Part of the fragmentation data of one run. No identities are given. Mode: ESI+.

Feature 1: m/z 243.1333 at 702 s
m/e | Abund
--- | ---
80.940 | 1135
86.053 | 1025
154.126 | 769
172.110 | 476
180.063 | 623
181.090 | 696
196.967 | 732
226.181 | 769
243.137 | 10000

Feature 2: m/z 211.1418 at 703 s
m/e | Abund
--- | ---
82.933 | 1039
83.061 | 891
86.088 | 1732
153.063 | 966
168.069 | 718
183.140 | 1411
193.921 | 396
194.120 | 594
211.141 | 10000

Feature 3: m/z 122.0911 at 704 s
m/e | Abund
--- | ---
79.046 | 1196
105.064 | 10000
122.090 | 1500

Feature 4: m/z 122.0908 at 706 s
m/e | Abund
--- | ---
79.047 | 403
102.883 | 264
103.053 | 292
105.038 | 473
105.064 | 10000
106.066 | 1766
122.091 | 2935

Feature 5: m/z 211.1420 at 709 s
m/e | Abund
--- | ---
86.084 | 1226
87.097 | 444
138.124 | 746
153.060 | 355
155.078 | 249
166.052 | 320
166.081 | 320
166.997 | 426
211.141 | 10000

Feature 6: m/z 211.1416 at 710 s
m/e | Abund
--- | ---
86.088 | 1331
91.048 | 449
98.053 | 1847
155.156 | 466
157.978 | 216
169.057 | 316
172.057 | 399
203.031 | 433
211.142 | 10000

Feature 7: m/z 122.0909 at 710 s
m/e | Abund
--- | ---
95.042 | 616
103.046 | 1359
105.062 | 10000
106.060 | 382
122.090 | 3757

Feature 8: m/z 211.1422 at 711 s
m/e | Abund
--- | ---
86.089 | 2900
87.094 | 414
98.044 | 432
114.084 | 396
133.043 | 540
155.150 | 486
166.113 | 612
167.120 | 558
183.143 | 594
211.141 | 10000

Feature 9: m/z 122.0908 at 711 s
m/e | Abund
--- | ---
79.044 | 1583
102.944 | 444
105.064 | 10000
122.093 | 4084

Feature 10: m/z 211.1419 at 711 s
m/e | Abund
--- | ---
82.938 | 327
86.091 | 1194
98.052 | 1015
123.074 | 393
137.101 | 556
152.071 | 327
166.097 | 295
193.195 | 311
194.116 | 655
211.142 | 10000

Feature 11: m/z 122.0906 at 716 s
m/e | Abund
--- | ---
79.046 | 1176
105.063 | 10000
106.002 | 242
122.090 | 1511

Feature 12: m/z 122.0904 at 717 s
m/e | Abund
--- | ---
105.041 | 474
105.063 | 10000
106.065 | 745
122.093 | 1805

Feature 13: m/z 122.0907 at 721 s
m/e | Abund
--- | ---
105.061 | 10000
106.068 | 379
106.854 | 404
122.090 | 2070

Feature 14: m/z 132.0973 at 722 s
m/e | Abund
--- | ---
86.087 | 7358
87.997 | 2759
89.002 | 2069
97.003 | 10000
101.070 | 1265
109.014 | 2299

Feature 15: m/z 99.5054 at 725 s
m/e | Abund
--- | ---
76.920 | 4106
77.991 | 4822
82.059 | 3572
87.998 | 10000
88.036 | 4465
96.000 | 5356
97.002 | 9463

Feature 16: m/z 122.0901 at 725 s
m/e | Abund
--- | ---
79.046 | 895
89.998 | 1150
103.047 | 1022
105.064 | 10000
106.067 | 862
122.092 | 4121

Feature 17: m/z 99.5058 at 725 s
m/e | Abund
--- | ---
87.999 | 4255
96.003 | 1228
97.003 | 10000

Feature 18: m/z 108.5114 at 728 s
m/e | Abund
--- | ---
82.986 | 815
86.997 | 10000
87.999 | 899
89.932 | 843
95.005 | 618
95.940 | 562
96.002 | 5562
97.001 | 815
99.941 | 590
106.003 | 787

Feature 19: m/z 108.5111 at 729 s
m/e | Abund
--- | ---
77.992 | 1338
86.997 | 10000
87.110 | 1086
96.001 | 7324
97.001 | 2122
98.003 | 1010
99.942 | 783
106.007 | 606

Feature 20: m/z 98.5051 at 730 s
m/e | Abund
--- | ---
77.995 | 1107
86.996 | 7197
87.998 | 3738
90.938 | 1246
96.001 | 5469
96.077 | 519
97.003 | 10000

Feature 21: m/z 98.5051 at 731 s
m/e | Abund
--- | ---
77.988 | 1216
78.991 | 980
86.006 | 1047
86.996 | 10000
87.996 | 3074
89.900 | 811
95.007 | 1317
95.029 | 878
96.002 | 8242
97.002 | 5742

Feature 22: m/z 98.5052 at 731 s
m/e | Abund
--- | ---
74.932 | 637
77.990 | 2278
85.996 | 734
86.997 | 8301
87.998 | 1042
94.005 | 637
95.011 | 753
96.002 | 10000
96.976 | 637
97.003 | 6255

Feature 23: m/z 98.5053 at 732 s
m/e | Abund
--- | ---
77.992 | 848
83.994 | 283
86.945 | 226
86.996 | 10000
87.055 | 212
90.940 | 665
94.005 | 467
96.004 | 5942
96.106 | 325
97.003 | 1598

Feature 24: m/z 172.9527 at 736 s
m/e | Abund
--- | ---
90.898 | 3713
117.929 | 1010
130.998 | 847
131.924 | 3909
133.923 | 1726
136.950 | 2150
149.937 | 10000
150.938 | 814
151.936 | 945
167.950 | 1597

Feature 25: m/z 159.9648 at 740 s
m/e | Abund
--- | ---
90.941 | 10000
97.962 | 2537
106.937 | 2537
108.955 | 3052
113.956 | 8911
131.968 | 7344
132.956 | 2448
141.955 | 7461
148.973 | 4019
159.965 | 8550

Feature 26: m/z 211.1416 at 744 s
m/e | Abund
--- | ---
84.953 | 1182
86.091 | 874
127.081 | 720
130.930 | 694
138.122 | 1285
154.071 | 1594
193.112 | 668
197.130 | 694
208.928 | 745
211.142 | 10000

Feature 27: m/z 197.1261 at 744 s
m/e | Abund
--- | ---
74.919 | 826
133.967 | 987
137.951 | 613
154.069 | 1573
158.913 | 560
169.132 | 1680
176.066 | 640
183.971 | 720
191.018 | 613
197.124 | 10000

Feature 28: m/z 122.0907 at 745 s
m/e | Abund
--- | ---
79.043 | 854
91.051 | 791
98.002 | 1140
99.008 | 823
104.902 | 823
105.062 | 10000
106.054 | 696
106.067 | 665
113.958 | 2405
122.087 | 1772

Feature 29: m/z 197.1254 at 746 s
m/e | Abund
--- | ---
100.071 | 546
151.996 | 640
154.065 | 640
159.106 | 734
169.126 | 1752
170.098 | 734
174.994 | 1017
187.954 | 659
194.016 | 546
197.126 | 10000

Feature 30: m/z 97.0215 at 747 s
m/e | Abund
--- | ---
86.002 | 927
86.997 | 10000
95.004 | 1169

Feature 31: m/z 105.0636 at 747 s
m/e | Abund
--- | ---
77.029 | 517
103.050 | 812
105.064 | 10000

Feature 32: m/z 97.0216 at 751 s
m/e | Abund
--- | ---
85.995 | 1614
86.996 | 10000
95.005 | 2583

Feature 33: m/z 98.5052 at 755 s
m/e | Abund
--- | ---
82.992 | 1351
85.999 | 751
86.010 | 841
86.995 | 5557
87.997 | 901
88.017 | 751
89.003 | 1111
94.941 | 360
96.002 | 10000
97.004 | 721

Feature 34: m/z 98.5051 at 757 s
m/e | Abund
--- | ---
86.997 | 7427
90.939 | 971
96.001 | 10000

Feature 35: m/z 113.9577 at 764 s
m/e | Abund
--- | ---
90.940 | 9414
99.001 | 1046
99.016 | 1255
100.000 | 1171
108.944 | 1004
113.958 | 10000

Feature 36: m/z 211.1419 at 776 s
m/e | Abund
--- | ---
86.088 | 1396
98.053 | 1002
114.086 | 586
125.979 | 490
138.126 | 555
143.993 | 490
154.066 | 608
155.151 | 522
191.108 | 373
211.141 | 10000

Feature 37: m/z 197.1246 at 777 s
m/e | Abund
--- | ---
96.039 | 476
130.989 | 688
141.136 | 900
146.959 | 511
153.137 | 441
154.070 | 1005
169.129 | 864
170.043 | 529
172.972 | 582
197.126 | 10000

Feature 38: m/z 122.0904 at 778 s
m/e | Abund
--- | ---
79.044 | 401
86.994 | 611
90.945 | 477
97.981 | 534
103.044 | 382
104.994 | 534
105.037 | 534
105.064 | 10000
106.067 | 2367

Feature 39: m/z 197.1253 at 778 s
m/e | Abund
--- | ---
74.902 | 812
98.051 | 2107
99.060 | 1066
100.060 | 837
124.105 | 1954
152.105 | 1015
153.109 | 812
154.062 | 1396
169.132 | 1371
197.127 | 10000

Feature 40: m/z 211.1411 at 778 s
m/e | Abund
--- | ---
86.089 | 1252
98.053 | 559
129.924 | 482
138.125 | 1021
139.082 | 520
139.121 | 540
147.984 | 559
154.066 | 1503
183.147 | 1830
211.141 | 10000

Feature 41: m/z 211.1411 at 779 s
m/e | Abund
--- | ---
86.087 | 786
98.052 | 1166
130.956 | 429
131.923 | 466
148.098 | 466
155.078 | 442
162.005 | 626
166.127 | 405
183.148 | 834
211.141 | 10000

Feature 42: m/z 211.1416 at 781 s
m/e | Abund
--- | ---
84.950 | 535
86.085 | 1544
114.090 | 515
142.966 | 673
150.981 | 515
153.063 | 574
173.003 | 693
186.938 | 574
187.963 | 594
211.144 | 10000

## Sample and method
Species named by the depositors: Homo sapiens
Mass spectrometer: maXis
Method: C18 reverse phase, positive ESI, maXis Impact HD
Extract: SPE, 100% methanol elution
Setting: aerobic
Medium: tryptic soy broth
Material: culture supernatant
Study: HMP cultures full set
